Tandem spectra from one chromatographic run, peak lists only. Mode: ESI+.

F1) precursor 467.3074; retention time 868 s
233.203:5% 237.162:5% 371.269:5% 389.291:10% 401.287:36%
402.292:13% 419.291:21% 420.290:8% 431.295:13% 432.306:5%
437.303:100% 438.310:33% 439.293:5% 449.310:7%

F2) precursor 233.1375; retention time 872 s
93.068:11% 95.049:7% 99.046:6% 107.087:10% 109.067:7%
109.101:16% 119.084:13% 145.067:13% 145.096:7% 151.075:14%
159.080:100% 160.085:18% 173.095:7% 215.143:16%

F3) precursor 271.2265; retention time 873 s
81.070:59% 93.069:38% 95.086:100% 105.070:30% 107.085:46%
109.101:50% 119.086:47% 121.101:66% 131.085:29% 145.101:34%
147.119:29% 159.117:43% 161.135:27% 215.182:34%

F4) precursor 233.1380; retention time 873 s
81.068:7% 95.052:6% 107.083:9% 109.062:6% 109.100:20%
117.064:6% 119.083:10% 123.046:7% 145.064:5% 145.099:5%
151.073:8% 159.080:100% 160.083:12% 215.141:17%

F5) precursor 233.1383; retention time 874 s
81.069:10% 93.070:6% 95.049:6% 107.085:5% 109.063:5%
109.101:25% 119.083:6% 135.080:6% 145.066:7% 151.079:6%
159.080:100% 160.086:10% 187.151:5% 215.141:16%

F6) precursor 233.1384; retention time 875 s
91.054:7% 95.051:5% 95.086:6% 107.084:9% 109.101:25%
119.085:7% 135.084:6% 145.066:10% 151.078:6% 159.081:100%
160.083:13% 173.094:8% 215.143:14% 216.144:6%

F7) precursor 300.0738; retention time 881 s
133.067:6% 167.037:4% 225.127:14% 256.073:57% 257.073:12%
284.069:100% 285.070:20%

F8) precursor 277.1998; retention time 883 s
69.073:18% 77.036:10% 79.055:75% 81.068:35% 91.055:31%
93.070:100% 94.074:9% 95.087:17% 105.069:12% 107.085:30%
109.098:13% 119.087:11% 121.102:34% 135.118:30%

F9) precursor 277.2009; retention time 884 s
67.053:16% 69.072:11% 77.039:10% 79.054:73% 81.071:26%
91.054:20% 93.069:100% 95.085:23% 105.070:13% 107.086:62%
109.102:14% 121.101:29% 135.118:38% 149.129:15%

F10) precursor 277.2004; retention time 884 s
67.054:16% 69.070:14% 79.054:71% 81.070:29% 91.054:19%
93.070:100% 95.084:14% 105.069:11% 107.086:39% 109.101:11%
119.085:15% 121.100:23% 133.105:12% 135.115:19%

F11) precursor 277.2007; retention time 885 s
67.053:12% 69.068:12% 77.039:21% 79.054:70% 81.070:35%
91.055:27% 93.071:100% 95.087:22% 105.070:11% 107.084:49%
119.087:15% 121.102:36% 133.100:10% 135.116:26%

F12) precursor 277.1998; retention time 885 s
67.056:20% 69.067:12% 77.038:14% 79.054:76% 81.070:21%
91.052:32% 93.069:100% 95.084:25% 105.072:12% 107.086:42%
109.100:9% 119.084:16% 121.100:28% 135.117:28%

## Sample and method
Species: Eremophila falcata
MS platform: micrOTOF-Q II
Study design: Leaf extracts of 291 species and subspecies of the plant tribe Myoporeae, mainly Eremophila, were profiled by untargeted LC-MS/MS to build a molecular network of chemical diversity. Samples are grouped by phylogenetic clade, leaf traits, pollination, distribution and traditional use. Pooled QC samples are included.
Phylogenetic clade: h
Material: leaf extract
Setting: eremean
Study: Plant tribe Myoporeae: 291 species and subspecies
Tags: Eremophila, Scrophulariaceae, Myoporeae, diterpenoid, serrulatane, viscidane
